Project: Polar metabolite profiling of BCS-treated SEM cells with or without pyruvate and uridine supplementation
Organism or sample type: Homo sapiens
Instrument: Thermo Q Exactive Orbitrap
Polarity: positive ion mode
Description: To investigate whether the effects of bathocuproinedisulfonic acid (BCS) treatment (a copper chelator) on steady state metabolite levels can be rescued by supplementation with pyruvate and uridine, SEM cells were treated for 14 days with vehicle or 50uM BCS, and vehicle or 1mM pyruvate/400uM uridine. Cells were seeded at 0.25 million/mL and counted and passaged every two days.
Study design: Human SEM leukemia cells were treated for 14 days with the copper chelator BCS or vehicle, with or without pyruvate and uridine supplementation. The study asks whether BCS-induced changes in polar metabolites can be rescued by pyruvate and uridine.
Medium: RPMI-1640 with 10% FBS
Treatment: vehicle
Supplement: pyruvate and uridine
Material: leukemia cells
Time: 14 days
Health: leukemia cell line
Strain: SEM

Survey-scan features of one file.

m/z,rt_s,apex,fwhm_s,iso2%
384.075,545,9.9e4,18,-
233.112,545,9.4e4,18,-
131.033,545,9.0e4,18,-
189.050,545,8.4e4,10,-
302.053,545,6.9e4,7,-
92.016,547,2.7e5,12,-
112.022,547,1.8e5,12,-
240.047,547,1.6e5,16,-
516.031,547,1.0e5,12,-
211.063,547,9.4e4,19,-
261.059,547,7.3e4,16,-
289.054,547,6.4e4,6,-
72.080,548,5.5e5,7,-
147.068,548,5.1e5,15,-
389.009,548,2.8e5,21,-
310.038,548,2.6e5,13,-
362.019,548,1.7e5,15,-
154.049,548,1.3e5,15,-
415.077,548,1.1e5,13,-
575.027,548,1.0e5,10,-
502.029,548,9.9e4,13,-
194.061,548,8.5e4,9,-
245.112,548,6.1e4,7,-
435.017,550,5.6e5,31,-
743.084,550,5.4e5,25,-
367.002,550,4.4e5,19,-
369.083,550,3.9e5,13,-
393.080,550,3.3e5,22,-
413.036,550,3.2e5,22,-
351.054,550,3.2e5,24,-
177.031,550,2.6e5,13,-
248.034,550,2.1e5,10,-
374.128,550,1.9e5,7,-
570.071,550,1.6e5,24,-
97.028,551,3.4e5,7,-
90.091,551,2.6e5,13,-
171.054,551,1.7e5,9,-
258.053,551,1.6e5,37,-
175.005,551,1.5e5,18,-
568.052,551,1.4e5,22,-
147.056,551,1.3e5,10,-
150.127,551,1.3e5,10,-
377.049,551,1.1e5,10,-
118.049,551,1.0e5,13,-
209.076,553,5.7e5,26,-
146.092,553,5.2e5,13,-
430.062,553,4.7e5,22,-
272.042,553,2.7e5,24,-
385.042,553,2.6e5,24,-
292.971,553,1.9e5,26,-
130.065,553,1.8e5,12,-
456.059,553,1.6e5,31,-
588.082,553,1.5e5,25,-
218.995,553,1.5e5,26,-
182.057,553,1.4e5,10,-
270.053,553,1.4e5,35,-
158.153,554,4.3e5,18,-
395.024,554,3.9e5,22,-
251.046,554,2.7e5,537,-
276.039,554,2.0e5,18,-
738.127,554,1.4e5,21,-
338.093,554,1.2e5,34,-
117.091,554,1.1e5,37,-
127.050,554,9.9e4,7,-
313.010,554,6.4e4,12,-
551.072,556,4.6e5,21,20
386.091,556,4.1e5,15,-
85.052,556,3.5e5,12,-
412.087,556,3.0e5,13,-
364.054,556,2.8e5,19,-
258.071,556,2.6e5,12,-
593.039,556,1.9e5,16,-
391.045,556,1.7e5,31,-
75.031,556,1.3e5,15,-
314.982,556,1.3e5,10,-
205.085,556,1.2e5,65,-
566.057,556,1.2e5,34,-
552.100,556,1.2e5,16,-
141.014,556,9.8e4,13,-
410.071,557,5.7e5,16,-
112.039,557,2.8e5,16,-
507.124,557,2.2e5,10,-
178.122,557,2.0e5,13,-
377.027,557,1.5e5,28,-
542.067,557,1.5e5,10,-
120.055,557,1.3e5,77,-
409.074,557,1.3e5,18,-
237.169,557,9.5e4,37,-
136.061,559,5.7e5,19,-
102.127,559,4.9e5,15,-
73.789,559,4.6e5,9,-
216.062,559,3.4e5,12,-
847.125,559,1.9e5,10,-
199.180,559,1.8e5,16,-
220.081,559,1.8e5,15,-
200.068,559,1.4e5,12,-
124.039,559,1.3e5,29,-
73.788,559,1.1e5,10,-
90.091,560,3.6e5,21,-
130.040,560,3.0e5,15,-
147.064,560,2.4e5,16,-
147.125,560,2.4e5,15,-
259.091,560,1.2e5,16,-
686.090,560,1.1e5,12,-
122.071,560,8.7e4,18,-
372.042,562,4.2e5,18,-
321.091,562,2.9e5,13,-
368.047,562,2.7e5,15,-
130.061,562,2.0e5,10,-
80.049,562,1.7e5,46,-
157.060,563,4.4e5,7,-
391.016,563,3.1e5,15,-
416.065,563,3.0e5,25,-
301.113,563,3.0e5,9,-
70.028,563,2.2e5,9,-
190.118,563,2.1e5,7,-
235.633,563,1.7e5,7,-
98.023,563,1.6e5,9,-
277.102,563,1.1e5,13,-
360.148,563,7.8e4,18,-
204.086,563,7.2e4,12,-
136.039,563,6.7e4,13,-
155.042,565,6.0e5,12,-
492.112,565,5.3e5,10,-
567.049,565,3.9e5,34,-
375.051,565,2.4e5,10,-
244.165,565,1.6e5,10,-
111.055,565,1.6e5,86,-
575.029,565,1.2e5,6,-
136.112,565,1.2e5,192,-
213.159,565,1.1e5,22,-
331.061,565,8.7e4,6,-
265.111,566,4.4e5,24,-
281.061,566,2.6e5,15,-
317.077,566,1.9e5,10,-
376.085,566,1.3e5,9,-
457.156,566,1.0e5,9,-
401.009,566,9.1e4,6,-
154.050,566,8.7e4,10,-
340.085,566,8.5e4,7,-
240.047,566,8.3e4,7,-
72.044,566,8.2e4,12,-
200.164,566,6.9e4,18,-
335.090,567,5.5e5,37,-
337.092,567,5.4e5,38,-
329.060,567,4.8e5,9,-
473.117,567,3.8e5,10,-
188.055,567,3.7e5,12,-
324.090,567,3.4e5,32,-
693.129,567,3.1e5,16,-
323.107,567,3.0e5,15,-
239.066,567,2.8e5,10,-
461.014,567,2.7e5,13,-
333.105,567,2.5e5,24,-
742.088,567,2.4e5,28,-
296.096,567,2.4e5,13,-
184.073,567,2.3e5,9,-
276.070,567,2.3e5,12,-
234.076,567,2.1e5,10,-
255.058,567,2.1e5,6,-
323.143,567,1.9e5,10,-
417.042,567,1.8e5,13,-
744.089,567,1.8e5,7,-
303.081,567,1.8e5,7,-
289.054,567,1.6e5,7,-
134.044,567,1.6e5,7,-
350.070,567,1.5e5,7,-
214.032,567,1.5e5,7,-
433.106,567,1.4e5,13,-
213.086,567,1.3e5,21,-
245.076,567,1.3e5,10,-
203.066,567,1.2e5,9,-
217.081,567,1.1e5,10,-
139.050,567,9.8e4,21,-
433.089,567,8.6e4,6,-
207.047,567,8.3e4,7,-
115.050,567,8.3e4,7,-
239.127,567,7.6e4,24,-
391.096,567,7.1e4,16,-
83.270,567,6.8e4,10,-
136.075,567,5.6e4,16,-
88.112,569,5.2e5,12,-
250.091,569,4.3e5,10,-
294.081,569,4.0e5,7,-
212.052,569,3.5e5,6,-
233.026,569,3.2e5,7,-
96.044,569,2.3e5,13,-
365.103,569,2.2e5,13,-
301.051,569,1.9e5,7,-
415.078,569,1.3e5,12,-
126.055,569,1.1e5,13,-
240.107,569,1.1e5,15,-
143.056,569,9.2e4,16,-
160.060,569,8.5e4,16,-
256.012,569,7.0e4,10,-
434.332,569,6.4e4,51,-
142.086,569,5.6e4,12,-
430.089,569,5.6e4,9,-
537.165,569,5.0e4,9,-
466.097,570,4.3e5,6,-
